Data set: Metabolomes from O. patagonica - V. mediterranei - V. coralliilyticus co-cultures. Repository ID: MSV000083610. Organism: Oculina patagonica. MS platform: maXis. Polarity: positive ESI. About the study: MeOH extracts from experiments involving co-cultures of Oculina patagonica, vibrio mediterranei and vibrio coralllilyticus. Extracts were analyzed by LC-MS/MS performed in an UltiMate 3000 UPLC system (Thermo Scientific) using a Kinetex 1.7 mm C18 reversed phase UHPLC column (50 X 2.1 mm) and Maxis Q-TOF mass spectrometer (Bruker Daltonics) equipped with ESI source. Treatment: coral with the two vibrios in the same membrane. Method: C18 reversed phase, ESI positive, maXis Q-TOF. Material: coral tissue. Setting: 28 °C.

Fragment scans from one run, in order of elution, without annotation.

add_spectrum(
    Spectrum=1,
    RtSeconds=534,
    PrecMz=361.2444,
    data=[(104.966, 0.074), (107.087, 0.207), (148.990, 0.179), (157.101, 0.077), (181.108, 0.128), (219.143, 0.046), (251.180, 0.091), (301.127, 0.137), (331.255, 0.091), (345.171, 0.112), (359.241, 0.144), (361.241, 1.000)]
)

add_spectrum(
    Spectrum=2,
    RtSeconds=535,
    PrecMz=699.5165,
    data=[(99.079, 0.125), (207.090, 0.120), (298.149, 0.121), (299.298, 0.129), (321.238, 0.157), (348.251, 0.119), (349.271, 0.141), (371.113, 0.147), (393.296, 0.120), (479.305, 0.131), (575.415, 0.119), (654.497, 0.120), (696.485, 0.151), (697.498, 1.000)]
)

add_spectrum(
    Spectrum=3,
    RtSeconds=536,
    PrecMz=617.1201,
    data=[(105.067, 0.062), (109.101, 0.061), (170.969, 0.066), (197.133, 0.060), (200.159, 0.060), (225.062, 0.059), (242.099, 0.076), (299.056, 0.101), (327.197, 0.064), (477.988, 0.111), (540.008, 0.140), (558.019, 0.064), (615.452, 0.060), (617.116, 1.000)]
)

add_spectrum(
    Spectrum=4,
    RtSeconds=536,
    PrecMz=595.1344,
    data=[(207.038, 0.074), (223.066, 0.266), (225.044, 0.267), (226.044, 0.090), (281.053, 0.308), (282.049, 0.096), (283.051, 0.073), (285.009, 0.187), (297.083, 0.121), (299.062, 1.000), (300.064, 0.229), (301.062, 0.132), (355.072, 0.459), (356.069, 0.090)]
)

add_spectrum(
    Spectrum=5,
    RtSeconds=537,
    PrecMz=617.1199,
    data=[(161.101, 0.071), (225.046, 0.057), (299.081, 0.083), (299.209, 0.057), (300.056, 0.058), (339.282, 0.066), (355.065, 0.065), (451.226, 0.062), (451.259, 0.075), (455.986, 0.060), (540.009, 0.064), (558.010, 0.084), (615.467, 0.059), (617.119, 1.000)]
)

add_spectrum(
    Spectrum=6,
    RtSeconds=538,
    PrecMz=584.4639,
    data=[(145.058, 0.101), (163.148, 0.108), (170.112, 0.145), (203.183, 0.097), (259.239, 0.122), (280.273, 0.096), (327.272, 0.102), (339.284, 0.114), (365.056, 0.106), (403.321, 0.109), (456.001, 0.099), (478.999, 0.108), (558.016, 0.118), (584.459, 1.000)]
)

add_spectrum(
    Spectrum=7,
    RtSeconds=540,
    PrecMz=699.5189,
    data=[(131.085, 0.119), (141.985, 0.118), (192.142, 0.116), (269.140, 0.123), (318.244, 0.111), (399.246, 0.128), (401.228, 0.153), (432.197, 0.108), (468.239, 0.111), (613.432, 0.166), (675.455, 0.119), (696.519, 0.110), (697.505, 0.253), (699.510, 1.000)]
)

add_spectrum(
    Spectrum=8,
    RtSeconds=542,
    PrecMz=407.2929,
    data=[(98.985, 1.000), (130.079, 0.104), (133.101, 0.137), (135.122, 0.099), (144.087, 0.113), (154.993, 0.119), (155.010, 0.198), (167.084, 0.099), (171.081, 0.106), (173.096, 0.104), (215.140, 0.098), (223.157, 0.140), (224.164, 0.089), (229.133, 0.140)]
)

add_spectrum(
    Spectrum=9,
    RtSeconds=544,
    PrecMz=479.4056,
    data=[(117.071, 0.138), (142.125, 0.119), (162.101, 0.096), (204.063, 0.068), (211.141, 0.117), (224.019, 0.088), (226.210, 0.103), (239.143, 0.094), (251.054, 0.106), (349.276, 0.098), (368.810, 0.107), (385.812, 0.072), (423.143, 0.066), (479.404, 1.000)]
)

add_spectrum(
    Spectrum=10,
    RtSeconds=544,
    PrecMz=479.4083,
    data=[(171.995, 0.062), (175.151, 0.134), (253.163, 0.092), (271.114, 0.125), (310.307, 0.072), (342.236, 0.139), (357.278, 0.112), (364.175, 0.058), (385.304, 0.085), (411.262, 0.075), (445.371, 0.074), (479.406, 1.000)]
)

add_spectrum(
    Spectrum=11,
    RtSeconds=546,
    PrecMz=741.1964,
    data=[(147.067, 0.208), (149.045, 0.281), (167.056, 0.425), (221.086, 0.182), (225.046, 0.337), (239.097, 0.299), (281.051, 0.661), (282.052, 0.186), (299.063, 1.000), (300.064, 0.258), (341.019, 0.311), (355.071, 0.229), (359.030, 0.514), (415.038, 0.333)]
)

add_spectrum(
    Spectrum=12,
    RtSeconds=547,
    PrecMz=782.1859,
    data=[(105.074, 0.177), (118.089, 0.426), (184.075, 1.000), (196.073, 0.187), (199.022, 0.153), (215.109, 0.155), (219.087, 0.145), (299.082, 0.189), (355.075, 0.351), (356.081, 0.139), (357.067, 0.151), (429.090, 0.137), (463.314, 0.176), (782.186, 0.888)]
)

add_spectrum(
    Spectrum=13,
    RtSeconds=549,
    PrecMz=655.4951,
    data=[(101.060, 0.079), (122.106, 0.082), (126.028, 0.117), (145.063, 0.217), (163.071, 0.165), (251.240, 0.101), (280.263, 0.267), (301.055, 0.075), (362.233, 0.080), (413.303, 0.151), (652.498, 0.173), (652.551, 0.129), (653.478, 0.105), (655.493, 1.000)]
)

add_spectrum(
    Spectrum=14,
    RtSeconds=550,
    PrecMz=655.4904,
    data=[(109.105, 0.255), (120.972, 0.143), (149.135, 0.127), (195.131, 0.156), (251.236, 0.114), (269.250, 0.115), (280.263, 0.159), (312.343, 0.121), (387.240, 0.116), (477.356, 0.127), (652.554, 0.238), (653.483, 0.180), (653.570, 0.246), (655.488, 1.000)]
)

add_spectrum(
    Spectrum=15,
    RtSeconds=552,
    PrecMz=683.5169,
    data=[(95.082, 0.076), (100.074, 0.064), (175.147, 0.071), (177.119, 0.073), (319.228, 0.083), (335.232, 0.069), (391.361, 0.067), (443.239, 0.062), (485.327, 0.083), (586.403, 0.073), (680.471, 0.073), (681.275, 0.070), (681.503, 0.765), (683.520, 1.000)]
)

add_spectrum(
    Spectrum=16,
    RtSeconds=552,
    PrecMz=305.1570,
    data=[(192.903, 0.071), (245.159, 0.071), (257.126, 0.043), (303.140, 0.119), (305.157, 1.000)]
)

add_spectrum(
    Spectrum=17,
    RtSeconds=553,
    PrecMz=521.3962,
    data=[(95.085, 0.087), (119.092, 0.105), (156.008, 0.086), (167.036, 0.095), (207.096, 0.099), (262.256, 0.094), (281.066, 0.143), (323.196, 0.089), (336.333, 0.101), (407.353, 0.080), (504.478, 0.079), (518.480, 0.080), (519.404, 0.121), (521.396, 1.000)]
)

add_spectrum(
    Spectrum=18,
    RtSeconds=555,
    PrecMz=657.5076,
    data=[(96.025, 0.130), (126.023, 0.149), (175.141, 0.106), (197.090, 0.091), (197.131, 0.110), (253.152, 0.107), (278.289, 0.107), (285.185, 0.114), (525.376, 0.102), (654.449, 0.103), (654.563, 0.107), (655.377, 0.119), (655.498, 0.562), (657.501, 1.000)]
)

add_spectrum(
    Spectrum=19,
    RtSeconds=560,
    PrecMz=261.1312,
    data=[(155.086, 0.112), (159.096, 0.066), (177.126, 0.134), (187.066, 0.070), (203.058, 0.069), (219.126, 0.106), (261.131, 1.000)]
)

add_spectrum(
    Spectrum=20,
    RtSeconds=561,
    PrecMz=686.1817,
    data=[(207.037, 0.142), (223.065, 0.440), (225.044, 0.190), (281.049, 0.418), (285.017, 0.134), (299.062, 0.393), (301.057, 0.110), (355.071, 0.460), (356.070, 0.229), (359.032, 0.115), (429.089, 0.134), (431.091, 0.123), (683.524, 1.000), (684.526, 0.556)]
)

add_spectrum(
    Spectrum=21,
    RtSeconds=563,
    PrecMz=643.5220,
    data=[(109.091, 0.142), (119.084, 0.141), (145.104, 0.193), (149.098, 0.192), (157.093, 0.172), (227.144, 0.204), (262.255, 0.715), (280.262, 0.260), (500.486, 0.971), (501.482, 0.428), (518.490, 1.000), (519.490, 0.242), (609.451, 0.204), (641.515, 0.130)]
)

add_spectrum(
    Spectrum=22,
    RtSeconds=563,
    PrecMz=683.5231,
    data=[(105.071, 0.048), (147.044, 0.045), (148.009, 0.090), (169.104, 0.046), (173.092, 0.077), (223.057, 0.045), (281.061, 0.048), (299.064, 0.058), (317.143, 0.044), (355.070, 0.086), (401.264, 0.061), (665.500, 0.059), (681.513, 0.079), (683.518, 1.000)]
)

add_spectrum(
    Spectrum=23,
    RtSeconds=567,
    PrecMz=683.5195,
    data=[(106.048, 0.059), (145.062, 0.118), (251.235, 0.034), (280.267, 0.102), (281.273, 0.063), (308.266, 0.070), (326.264, 0.031), (364.289, 0.033), (395.288, 0.050), (402.217, 0.029), (681.291, 0.032), (681.489, 0.079), (681.518, 0.074), (683.524, 1.000)]
)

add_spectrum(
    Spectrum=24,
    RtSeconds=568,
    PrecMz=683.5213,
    data=[(106.052, 0.063), (137.134, 0.036), (145.103, 0.033), (263.252, 0.037), (280.262, 0.122), (281.272, 0.035), (308.256, 0.071), (311.239, 0.045), (477.131, 0.036), (505.398, 0.045), (681.271, 0.047), (681.510, 0.156), (681.592, 0.061), (683.517, 1.000)]
)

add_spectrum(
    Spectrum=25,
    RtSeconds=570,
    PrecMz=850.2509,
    data=[(223.065, 0.140), (267.000, 0.094), (281.053, 0.139), (285.012, 0.151), (297.088, 0.089), (299.064, 0.203), (341.021, 0.172), (355.073, 1.000), (356.071, 0.256), (357.075, 0.133), (359.032, 0.267), (371.104, 0.272), (415.039, 0.093), (429.093, 0.160)]
)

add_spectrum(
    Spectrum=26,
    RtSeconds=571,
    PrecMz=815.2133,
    data=[(149.047, 0.226), (167.060, 0.463), (221.085, 0.229), (225.043, 0.252), (239.100, 0.427), (267.002, 0.184), (281.051, 0.234), (285.006, 0.181), (299.065, 0.462), (341.020, 0.178), (355.071, 1.000), (356.073, 0.280), (357.063, 0.205), (359.025, 0.296)]
)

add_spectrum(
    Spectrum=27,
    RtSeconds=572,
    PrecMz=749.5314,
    data=[(117.091, 0.112), (315.191, 0.126), (331.184, 1.000), (332.200, 0.253), (350.272, 0.114), (383.256, 0.126), (385.272, 0.530), (387.254, 0.238), (401.261, 0.298), (402.271, 0.141), (403.289, 0.141), (417.259, 0.134), (686.584, 0.124), (747.479, 0.149)]
)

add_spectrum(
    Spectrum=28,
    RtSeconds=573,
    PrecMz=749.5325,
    data=[(203.103, 0.199), (210.949, 0.176), (217.122, 0.315), (315.200, 0.458), (317.169, 0.774), (318.169, 0.181), (331.189, 1.000), (345.214, 0.364), (371.256, 0.285), (383.256, 0.382), (385.277, 0.881), (387.255, 0.774), (401.270, 0.221), (635.339, 0.166)]
)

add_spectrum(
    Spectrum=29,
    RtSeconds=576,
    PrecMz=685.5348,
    data=[(117.959, 0.149), (144.103, 0.101), (157.119, 0.107), (175.147, 0.117), (186.096, 0.097), (193.083, 0.232), (201.019, 0.098), (587.440, 0.102), (592.283, 0.128), (614.455, 0.101), (627.489, 0.139), (683.524, 0.540), (683.608, 0.104), (685.542, 1.000)]
)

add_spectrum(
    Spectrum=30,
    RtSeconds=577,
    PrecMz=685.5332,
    data=[(95.051, 0.079), (118.063, 0.084), (197.130, 0.078), (217.148, 0.083), (316.186, 0.086), (393.311, 0.113), (503.411, 0.083), (637.478, 0.288), (638.471, 0.119), (665.480, 0.084), (682.515, 0.160), (683.517, 0.819), (683.622, 0.083), (685.536, 1.000)]
)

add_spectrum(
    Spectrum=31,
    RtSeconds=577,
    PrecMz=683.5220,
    data=[(121.101, 0.105), (179.085, 0.079), (181.030, 0.077), (203.077, 0.071), (251.198, 0.080), (339.264, 0.081), (517.378, 0.075), (555.437, 0.089), (618.527, 0.084), (637.473, 0.421), (638.478, 0.164), (666.509, 0.075), (681.498, 0.405), (683.523, 1.000)]
)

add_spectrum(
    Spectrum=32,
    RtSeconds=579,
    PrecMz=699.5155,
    data=[(121.136, 0.207), (147.085, 0.254), (217.118, 0.220), (218.132, 0.183), (235.131, 0.258), (249.149, 0.530), (331.185, 1.000), (332.204, 0.176), (335.254, 0.228), (345.193, 0.173), (387.256, 0.889), (697.539, 0.202), (697.557, 0.233), (699.510, 0.240)]
)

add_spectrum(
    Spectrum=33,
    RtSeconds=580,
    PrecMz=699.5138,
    data=[(217.119, 0.154), (221.115, 0.213), (230.195, 0.144), (235.136, 0.148), (249.144, 0.131), (331.189, 1.000), (332.191, 0.518), (335.258, 0.297), (349.271, 0.148), (359.233, 0.151), (369.239, 0.126), (387.256, 0.514), (388.260, 0.136), (697.528, 0.131)]
)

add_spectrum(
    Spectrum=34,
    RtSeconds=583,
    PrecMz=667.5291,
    data=[(107.089, 0.111), (151.145, 0.087), (159.119, 0.092), (186.129, 0.079), (258.230, 0.097), (261.147, 0.075), (269.177, 0.089), (308.256, 0.163), (383.281, 0.083), (441.265, 0.081), (540.486, 0.083), (622.045, 0.075), (665.503, 0.293), (667.530, 1.000)]
)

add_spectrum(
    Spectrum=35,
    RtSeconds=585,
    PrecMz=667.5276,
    data=[(126.988, 0.038), (133.090, 0.038), (135.977, 0.045), (158.938, 0.042), (159.079, 0.036), (219.215, 0.048), (237.219, 0.046), (251.241, 0.037), (278.256, 0.033), (311.232, 0.036), (622.027, 0.057), (665.517, 0.047), (665.563, 0.046), (667.525, 1.000)]
)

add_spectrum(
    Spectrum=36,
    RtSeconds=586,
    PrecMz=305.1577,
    data=[(139.035, 0.124), (167.872, 0.103), (174.863, 0.050), (179.144, 0.091), (193.079, 0.096), (219.031, 0.047), (228.891, 0.092), (235.897, 0.101), (303.104, 0.162), (305.157, 1.000)]
)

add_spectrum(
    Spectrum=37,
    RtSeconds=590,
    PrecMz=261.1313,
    data=[(134.984, 0.096), (162.056, 0.077), (167.072, 0.048), (169.089, 0.070), (176.855, 0.112), (179.880, 0.064), (186.130, 0.075), (201.117, 0.093), (202.873, 0.174), (204.867, 0.064), (215.891, 0.069), (221.872, 0.032), (233.898, 0.077), (261.132, 1.000)]
)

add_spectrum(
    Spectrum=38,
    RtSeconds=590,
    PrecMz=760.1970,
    data=[(223.068, 0.744), (225.041, 0.311), (227.024, 0.229), (266.998, 0.290), (281.056, 0.470), (285.011, 0.335), (299.062, 0.669), (300.055, 0.290), (341.027, 0.239), (355.070, 1.000), (356.074, 0.460), (357.064, 0.225), (372.115, 0.258), (430.089, 0.274)]
)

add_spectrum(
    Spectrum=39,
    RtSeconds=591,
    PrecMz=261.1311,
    data=[(95.084, 0.108), (100.953, 0.070), (164.106, 0.096), (172.855, 0.087), (174.079, 0.060), (176.118, 0.066), (178.129, 0.073), (199.089, 0.143), (206.103, 0.101), (215.107, 0.072), (244.086, 0.084), (256.093, 0.081), (259.106, 0.047), (261.129, 1.000)]
)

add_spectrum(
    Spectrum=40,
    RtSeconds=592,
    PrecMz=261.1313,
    data=[(184.099, 0.091), (201.133, 0.150), (202.869, 0.132), (221.135, 0.092), (243.905, 0.038), (261.134, 1.000)]
)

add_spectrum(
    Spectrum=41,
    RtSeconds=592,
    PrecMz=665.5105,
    data=[(117.039, 0.046), (148.014, 0.041), (162.146, 0.048), (209.153, 0.032), (213.163, 0.042), (283.204, 0.033), (307.100, 0.033), (312.245, 0.031), (363.145, 0.033), (449.242, 0.029), (555.380, 0.030), (558.471, 0.031), (663.411, 0.033), (665.513, 1.000)]
)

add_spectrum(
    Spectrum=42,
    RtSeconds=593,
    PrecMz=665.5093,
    data=[(95.082, 0.099), (151.142, 0.065), (152.078, 0.063), (184.077, 0.062), (229.041, 0.062), (324.257, 0.070), (339.282, 0.061), (349.280, 0.065), (461.026, 0.060), (464.343, 0.066), (483.228, 0.070), (518.897, 0.061), (561.264, 0.070), (665.510, 1.000)]
)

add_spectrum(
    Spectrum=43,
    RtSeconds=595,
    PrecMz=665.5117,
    data=[(105.072, 0.117), (109.102, 0.194), (117.951, 0.105), (121.105, 0.129), (149.092, 0.103), (287.162, 0.123), (297.164, 0.107), (305.254, 0.098), (327.190, 0.100), (553.250, 0.106), (571.222, 0.099), (621.428, 0.134), (622.019, 0.168), (665.508, 1.000)]
)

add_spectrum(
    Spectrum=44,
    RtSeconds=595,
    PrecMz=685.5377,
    data=[(111.119, 0.193), (115.963, 0.169), (167.012, 0.182), (191.107, 0.205), (219.097, 0.193), (247.243, 0.224), (301.171, 0.267), (313.249, 0.172), (393.292, 0.442), (465.348, 0.172), (476.386, 0.452), (599.456, 0.244), (683.494, 0.302), (685.544, 1.000)]
)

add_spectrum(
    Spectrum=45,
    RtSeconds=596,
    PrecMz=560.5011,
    data=[(115.970, 0.112), (225.950, 0.069), (237.249, 0.065), (240.133, 0.080), (288.274, 0.097), (321.240, 0.071), (322.268, 0.074), (349.287, 0.065), (414.983, 0.073), (419.321, 0.078), (542.457, 0.081), (558.490, 0.126), (558.565, 0.066), (560.509, 1.000)]
)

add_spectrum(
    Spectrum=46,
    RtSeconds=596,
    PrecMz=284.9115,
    data=[(117.960, 0.597), (192.871, 0.198), (202.858, 0.424), (204.862, 0.400), (210.882, 0.293), (215.890, 1.000), (217.886, 0.440), (220.871, 0.273), (226.895, 0.209), (228.898, 0.523), (230.863, 0.319), (232.859, 0.279), (233.899, 0.443), (238.882, 0.498)]
)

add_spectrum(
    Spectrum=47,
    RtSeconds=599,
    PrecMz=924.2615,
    data=[(223.064, 0.190), (281.049, 0.142), (299.062, 0.224), (341.015, 0.223), (355.069, 1.000), (356.066, 0.233), (357.070, 0.206), (359.031, 0.278), (360.037, 0.123), (361.029, 0.136), (371.098, 0.263), (373.099, 0.133), (429.085, 0.207), (431.081, 0.136)]
)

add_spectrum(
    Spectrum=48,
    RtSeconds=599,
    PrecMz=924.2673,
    data=[(223.064, 0.145), (281.053, 0.195), (285.007, 0.180), (286.007, 0.092), (299.067, 0.219), (301.057, 0.089), (341.022, 0.139), (355.070, 1.000), (356.071, 0.378), (357.067, 0.278), (359.034, 0.356), (371.106, 0.263), (429.093, 0.231), (445.129, 0.111)]
)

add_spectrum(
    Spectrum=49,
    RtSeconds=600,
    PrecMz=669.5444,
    data=[(107.086, 0.335), (163.010, 0.327), (173.143, 0.479), (190.114, 0.380), (195.063, 0.335), (205.127, 0.372), (265.201, 0.821), (355.227, 1.000), (356.241, 0.357), (599.539, 0.452), (622.037, 0.612), (646.446, 0.376), (666.572, 0.433), (667.519, 0.905)]
)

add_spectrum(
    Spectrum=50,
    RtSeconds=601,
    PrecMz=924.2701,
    data=[(149.039, 0.181), (217.104, 0.160), (223.060, 0.215), (281.054, 0.221), (297.076, 0.162), (299.065, 0.208), (341.023, 0.345), (355.068, 1.000), (356.080, 0.440), (357.065, 0.354), (359.023, 0.280), (371.102, 0.406), (429.087, 0.269), (430.090, 0.236)]
)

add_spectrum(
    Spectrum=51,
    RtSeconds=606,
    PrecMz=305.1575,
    data=[(133.978, 0.129), (134.960, 0.119), (136.979, 0.170), (153.982, 0.121), (204.960, 0.224), (205.866, 0.131), (215.892, 0.111), (227.902, 0.101), (248.870, 0.133), (282.896, 0.141), (286.117, 0.111), (303.145, 0.121), (305.157, 1.000)]
)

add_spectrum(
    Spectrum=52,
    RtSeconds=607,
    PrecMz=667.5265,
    data=[(184.005, 0.045), (197.048, 0.038), (251.137, 0.050), (312.818, 0.052), (322.284, 0.038), (350.279, 0.061), (365.725, 0.045), (367.210, 0.045), (378.237, 0.048), (622.030, 0.041), (664.543, 0.104), (665.317, 0.038), (665.497, 0.058), (667.530, 1.000)]
)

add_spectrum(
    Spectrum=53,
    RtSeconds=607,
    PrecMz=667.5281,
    data=[(97.063, 0.036), (145.100, 0.037), (149.130, 0.063), (188.019, 0.041), (228.182, 0.046), (251.130, 0.060), (256.040, 0.042), (296.101, 0.065), (331.216, 0.045), (540.471, 0.039), (664.384, 0.043), (664.526, 0.042), (665.494, 0.069), (667.527, 1.000)]
)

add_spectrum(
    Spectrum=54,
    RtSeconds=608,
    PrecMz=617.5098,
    data=[(117.963, 0.077), (145.103, 0.096), (183.044, 0.080), (190.959, 0.083), (244.217, 0.097), (274.937, 0.078), (348.330, 0.109), (413.983, 0.190), (451.265, 0.083), (540.011, 0.229), (557.995, 0.141), (584.544, 0.081), (615.609, 0.148), (617.516, 1.000)]
)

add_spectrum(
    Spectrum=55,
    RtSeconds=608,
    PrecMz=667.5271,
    data=[(95.066, 0.054), (107.088, 0.062), (161.058, 0.054), (170.016, 0.068), (179.145, 0.057), (184.989, 0.053), (337.055, 0.052), (350.280, 0.193), (364.218, 0.053), (385.282, 0.052), (540.485, 0.072), (622.036, 0.177), (665.518, 0.073), (667.527, 1.000)]
)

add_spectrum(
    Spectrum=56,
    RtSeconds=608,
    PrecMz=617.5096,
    data=[(117.958, 0.111), (174.026, 0.081), (176.974, 0.077), (188.026, 0.080), (193.075, 0.073), (339.295, 0.084), (379.181, 0.079), (413.977, 0.094), (451.257, 0.118), (455.982, 0.114), (477.976, 0.219), (533.977, 0.074), (615.578, 0.104), (617.508, 1.000)]
)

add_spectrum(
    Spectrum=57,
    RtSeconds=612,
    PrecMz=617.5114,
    data=[(146.909, 0.028), (255.105, 0.027), (263.948, 0.029), (273.179, 0.031), (289.941, 0.030), (371.968, 0.030), (393.912, 0.029), (393.965, 0.061), (415.966, 0.030), (455.986, 0.031), (540.019, 0.070), (600.489, 0.029), (615.580, 0.056), (617.510, 1.000)]
)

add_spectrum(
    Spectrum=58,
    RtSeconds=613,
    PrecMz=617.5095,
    data=[(193.153, 0.088), (216.038, 0.048), (265.074, 0.041), (299.188, 0.055), (359.006, 0.050), (393.973, 0.044), (413.966, 0.059), (540.004, 0.064), (573.345, 0.045), (581.452, 0.047), (583.445, 0.052), (615.494, 0.085), (615.572, 0.054), (617.507, 1.000)]
)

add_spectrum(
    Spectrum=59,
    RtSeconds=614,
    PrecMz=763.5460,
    data=[(125.002, 0.160), (135.105, 0.152), (184.074, 1.000), (233.112, 0.337), (248.144, 0.124), (345.202, 0.644), (346.206, 0.132), (355.224, 0.234), (362.198, 0.115), (363.302, 0.132), (385.271, 0.183), (401.265, 0.481), (473.130, 0.115), (760.582, 0.122)]
)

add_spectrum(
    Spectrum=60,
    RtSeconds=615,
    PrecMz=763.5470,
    data=[(184.075, 1.000), (186.088, 0.178), (217.114, 0.196), (233.114, 0.200), (313.174, 0.191), (345.203, 0.910), (346.203, 0.260), (373.226, 0.207), (389.289, 0.180), (395.255, 0.184), (401.264, 0.910), (402.266, 0.276), (557.361, 0.178), (763.554, 0.204)]
)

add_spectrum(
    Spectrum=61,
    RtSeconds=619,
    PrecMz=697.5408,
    data=[(109.101, 0.124), (180.973, 0.131), (183.028, 0.153), (189.048, 0.126), (273.146, 0.172), (300.136, 0.134), (317.127, 0.137), (347.188, 0.132), (353.216, 0.189), (390.949, 0.154), (493.024, 0.142), (638.521, 0.227), (695.499, 0.131), (695.564, 1.000)]
)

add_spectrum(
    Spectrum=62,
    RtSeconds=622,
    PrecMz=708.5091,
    data=[(383.147, 0.039), (439.204, 0.181), (495.266, 0.898), (496.268, 0.230), (551.329, 1.000), (552.335, 0.413), (553.341, 0.064), (607.395, 0.917), (608.400, 0.330), (609.396, 0.080), (663.459, 0.604), (664.465, 0.241), (665.463, 0.081)]
)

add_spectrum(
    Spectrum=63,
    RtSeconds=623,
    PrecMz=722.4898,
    data=[(439.206, 0.040), (495.270, 0.236), (496.266, 0.059), (551.332, 0.183), (552.335, 0.047), (607.394, 0.121), (608.397, 0.077), (663.464, 0.062), (685.437, 1.000), (686.446, 0.031)]
)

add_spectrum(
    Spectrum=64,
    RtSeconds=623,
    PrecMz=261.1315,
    data=[(168.086, 0.108), (178.123, 0.119), (184.103, 0.177), (191.002, 0.086), (233.901, 0.102), (261.129, 1.000)]
)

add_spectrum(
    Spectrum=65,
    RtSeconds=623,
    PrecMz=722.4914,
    data=[(439.205, 0.066), (495.266, 0.189), (496.271, 0.051), (551.321, 0.151), (552.332, 0.083), (607.391, 0.117), (608.392, 0.072), (663.452, 0.057), (664.454, 0.045), (685.434, 1.000), (686.437, 0.058)]
)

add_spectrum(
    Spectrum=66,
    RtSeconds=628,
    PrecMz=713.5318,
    data=[(170.029, 0.186), (175.039, 0.194), (179.139, 0.159), (330.857, 0.197), (345.197, 1.000), (349.269, 0.209), (351.199, 0.154), (394.237, 0.233), (401.283, 0.184), (413.056, 0.190), (434.203, 0.207), (452.987, 0.180), (670.999, 0.167), (676.996, 0.161)]
)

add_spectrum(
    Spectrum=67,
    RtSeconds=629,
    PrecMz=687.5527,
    data=[(148.952, 0.096), (193.124, 0.113), (217.891, 0.101), (244.142, 0.089), (339.287, 0.696), (340.292, 0.592), (371.256, 0.623), (372.260, 0.203), (423.211, 0.158), (511.325, 0.092), (630.375, 0.096), (685.440, 1.000), (685.603, 0.091), (687.557, 0.260)]
)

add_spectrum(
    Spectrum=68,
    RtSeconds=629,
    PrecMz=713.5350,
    data=[(249.107, 0.104), (318.182, 0.163), (345.203, 1.000), (346.200, 0.322), (366.318, 0.122), (394.238, 0.169), (401.265, 0.251), (547.324, 0.122), (559.404, 0.119), (570.436, 0.116), (588.542, 0.150), (645.082, 0.101), (700.528, 0.124), (710.548, 0.123)]
)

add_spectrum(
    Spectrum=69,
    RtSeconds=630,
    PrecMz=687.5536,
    data=[(120.969, 0.140), (129.987, 0.097), (142.937, 0.126), (339.284, 0.917), (340.289, 0.250), (356.135, 0.111), (371.254, 1.000), (372.253, 0.255), (560.519, 0.098), (621.427, 0.152), (629.392, 0.100), (630.515, 0.098), (684.769, 0.100), (685.432, 0.839)]
)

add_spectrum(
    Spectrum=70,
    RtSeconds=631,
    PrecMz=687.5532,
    data=[(173.023, 0.089), (236.995, 0.096), (246.073, 0.106), (339.286, 0.615), (339.373, 0.087), (340.283, 0.089), (371.259, 0.944), (372.265, 0.164), (451.244, 0.102), (525.359, 0.120), (626.445, 0.094), (630.368, 0.137), (685.430, 1.000), (685.546, 0.106)]
)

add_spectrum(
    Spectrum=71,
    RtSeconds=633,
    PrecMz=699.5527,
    data=[(133.107, 0.209), (137.116, 0.166), (198.109, 0.170), (205.124, 0.230), (233.112, 0.844), (329.215, 0.222), (332.989, 0.226), (351.245, 0.207), (351.294, 0.168), (355.222, 1.000), (407.158, 0.199), (414.200, 0.166), (633.000, 0.172), (699.553, 0.353)]
)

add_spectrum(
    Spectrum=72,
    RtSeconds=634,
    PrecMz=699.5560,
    data=[(205.117, 0.127), (233.114, 0.373), (237.114, 0.153), (355.226, 1.000), (356.233, 0.164), (368.994, 0.133), (371.254, 0.361), (383.261, 0.219), (385.268, 0.164), (393.238, 0.127), (401.266, 0.206), (403.267, 0.189), (414.228, 0.143), (653.562, 0.136)]
)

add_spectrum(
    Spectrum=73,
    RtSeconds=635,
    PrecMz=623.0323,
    data=[(115.086, 0.175), (353.955, 0.176), (391.969, 0.172), (393.968, 0.289), (395.959, 0.176), (413.979, 0.410), (455.980, 0.283), (475.987, 0.313), (477.990, 0.525), (540.008, 1.000), (540.997, 0.174), (558.019, 0.363), (621.412, 0.366), (623.033, 0.999)]
)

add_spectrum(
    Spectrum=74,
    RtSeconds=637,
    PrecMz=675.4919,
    data=[(156.988, 0.116), (164.919, 0.102), (176.044, 0.103), (221.123, 0.108), (262.944, 0.090), (300.185, 0.110), (302.043, 0.094), (307.155, 0.219), (334.281, 0.089), (393.240, 1.000), (394.270, 0.086), (420.220, 0.097), (562.363, 0.085), (609.287, 0.086)]
)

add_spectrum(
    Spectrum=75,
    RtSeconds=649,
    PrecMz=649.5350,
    data=[(117.985, 0.136), (122.102, 0.143), (221.089, 0.240), (221.116, 0.517), (249.146, 1.000), (265.236, 0.140), (277.183, 0.129), (333.233, 0.172), (351.254, 0.295), (394.231, 0.131), (466.952, 0.131), (632.751, 0.166), (647.416, 0.214), (647.534, 0.659)]
)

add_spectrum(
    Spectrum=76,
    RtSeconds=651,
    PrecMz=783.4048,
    data=[(196.071, 0.224), (274.147, 0.150), (316.024, 0.165), (324.105, 0.173), (343.003, 0.145), (464.014, 0.146), (481.884, 0.143), (546.782, 0.175), (622.527, 0.148), (650.527, 0.160), (701.553, 0.143), (718.475, 0.127), (781.472, 0.169), (783.394, 1.000)]
)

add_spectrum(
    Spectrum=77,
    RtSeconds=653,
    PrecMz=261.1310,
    data=[(151.983, 0.057), (206.115, 0.088), (238.013, 0.115), (261.130, 1.000)]
)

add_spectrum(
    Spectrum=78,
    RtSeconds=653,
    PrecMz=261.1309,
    data=[(125.072, 0.136), (166.063, 0.128), (198.117, 0.093), (205.118, 0.076), (225.016, 0.136), (230.865, 0.081), (238.876, 0.090), (261.134, 1.000)]
)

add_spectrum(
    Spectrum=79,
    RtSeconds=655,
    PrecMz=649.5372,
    data=[(158.964, 0.108), (173.084, 0.105), (177.175, 0.143), (219.173, 0.100), (221.116, 1.000), (355.001, 0.128), (395.192, 0.124), (440.959, 0.105), (512.186, 0.103), (514.362, 0.132), (583.279, 0.165), (587.025, 0.134), (646.934, 0.170), (647.522, 0.172)]
)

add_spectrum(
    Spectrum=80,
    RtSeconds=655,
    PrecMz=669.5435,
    data=[(127.112, 0.178), (184.979, 0.150), (205.047, 0.177), (205.122, 0.170), (224.036, 0.136), (255.181, 0.193), (303.181, 0.185), (317.255, 0.250), (355.227, 1.000), (494.932, 0.146), (629.998, 0.197), (654.517, 0.144), (666.551, 0.396), (667.544, 0.138)]
)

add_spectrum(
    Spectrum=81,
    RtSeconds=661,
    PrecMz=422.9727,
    data=[(102.000, 0.703), (189.004, 1.000), (205.089, 0.739), (253.086, 0.730), (284.158, 0.730), (287.987, 0.541), (308.969, 0.531), (333.141, 0.667), (335.160, 0.234), (355.138, 0.396), (372.994, 0.486), (380.981, 0.667), (421.195, 0.910), (421.234, 0.459)]
)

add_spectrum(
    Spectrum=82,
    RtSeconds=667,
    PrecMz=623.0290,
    data=[(189.009, 0.142), (216.926, 0.146), (242.964, 0.152), (274.936, 0.160), (289.941, 0.185), (311.967, 0.139), (320.298, 0.138), (395.977, 0.141), (456.001, 0.153), (477.990, 0.254), (540.008, 0.490), (558.037, 0.175), (620.420, 0.156), (623.030, 1.000)]
)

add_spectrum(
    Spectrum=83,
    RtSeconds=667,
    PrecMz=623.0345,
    data=[(121.101, 0.233), (247.931, 0.198), (318.986, 0.209), (356.702, 0.218), (414.004, 0.192), (415.970, 0.241), (423.222, 0.235), (451.246, 0.229), (452.247, 0.196), (475.991, 0.310), (477.997, 0.715), (540.009, 1.000), (541.008, 0.461), (558.004, 0.837)]
)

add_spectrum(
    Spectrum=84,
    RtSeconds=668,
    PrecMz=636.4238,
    data=[(116.088, 0.195), (129.098, 0.204), (146.014, 0.144), (158.979, 0.180), (174.999, 0.198), (276.270, 0.140), (311.292, 0.142), (347.002, 0.185), (354.977, 0.159), (371.121, 0.151), (553.243, 0.183), (571.488, 0.140), (633.539, 0.191), (636.423, 1.000)]
)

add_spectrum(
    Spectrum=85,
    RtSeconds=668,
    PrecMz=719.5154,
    data=[(292.961, 0.101), (304.060, 0.104), (327.134, 0.105), (336.991, 0.107), (432.212, 0.105), (436.199, 0.145), (451.266, 0.100), (583.467, 0.120), (648.464, 0.142), (651.533, 1.000), (652.535, 0.214), (652.999, 0.126), (653.528, 0.153), (716.522, 0.112)]
)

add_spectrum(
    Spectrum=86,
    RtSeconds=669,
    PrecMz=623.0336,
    data=[(127.991, 0.170), (191.966, 0.148), (311.963, 0.152), (349.960, 0.179), (351.966, 0.198), (353.951, 0.183), (393.969, 0.137), (413.976, 0.139), (455.991, 0.344), (474.421, 0.167), (475.989, 0.143), (477.994, 0.337), (540.007, 1.000), (623.030, 0.709)]
)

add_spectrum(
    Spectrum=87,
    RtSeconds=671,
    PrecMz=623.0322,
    data=[(331.945, 0.255), (333.952, 0.199), (335.059, 0.238), (413.974, 0.263), (415.961, 0.201), (455.987, 0.212), (475.987, 0.330), (477.982, 0.391), (494.017, 0.196), (540.003, 1.000), (540.994, 0.201), (558.022, 0.382), (621.402, 0.309), (623.032, 0.902)]
)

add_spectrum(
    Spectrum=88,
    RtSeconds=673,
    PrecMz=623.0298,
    data=[(115.084, 0.225), (147.010, 0.199), (252.931, 0.286), (290.931, 0.321), (331.954, 0.312), (354.874, 0.201), (393.980, 0.373), (402.377, 0.219), (477.994, 0.268), (540.018, 1.000), (541.016, 0.448), (558.006, 0.400), (620.361, 0.321), (621.422, 0.302)]
)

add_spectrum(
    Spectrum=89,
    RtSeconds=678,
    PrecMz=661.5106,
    data=[(136.053, 0.163), (142.939, 0.136), (225.069, 0.141), (322.999, 0.136), (364.256, 0.159), (383.148, 0.145), (393.240, 1.000), (393.290, 0.201), (394.246, 0.163), (406.213, 0.173), (436.022, 0.147), (456.245, 0.136), (624.374, 0.140), (661.513, 0.648)]
)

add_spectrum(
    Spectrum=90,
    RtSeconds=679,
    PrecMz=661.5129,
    data=[(109.092, 0.179), (298.201, 0.185), (336.253, 0.194), (340.073, 0.163), (362.239, 0.234), (393.239, 1.000), (394.242, 0.197), (406.203, 0.517), (407.208, 0.160), (412.255, 0.178), (421.270, 0.171), (493.044, 0.162), (621.061, 0.178), (661.509, 0.398)]
)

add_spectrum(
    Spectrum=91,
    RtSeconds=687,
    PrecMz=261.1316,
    data=[(152.982, 0.156), (171.104, 0.082), (175.113, 0.041), (185.038, 0.131), (189.137, 0.113), (202.873, 0.105), (215.886, 0.246), (217.243, 0.052), (228.894, 0.089), (230.868, 0.166), (261.134, 1.000)]
)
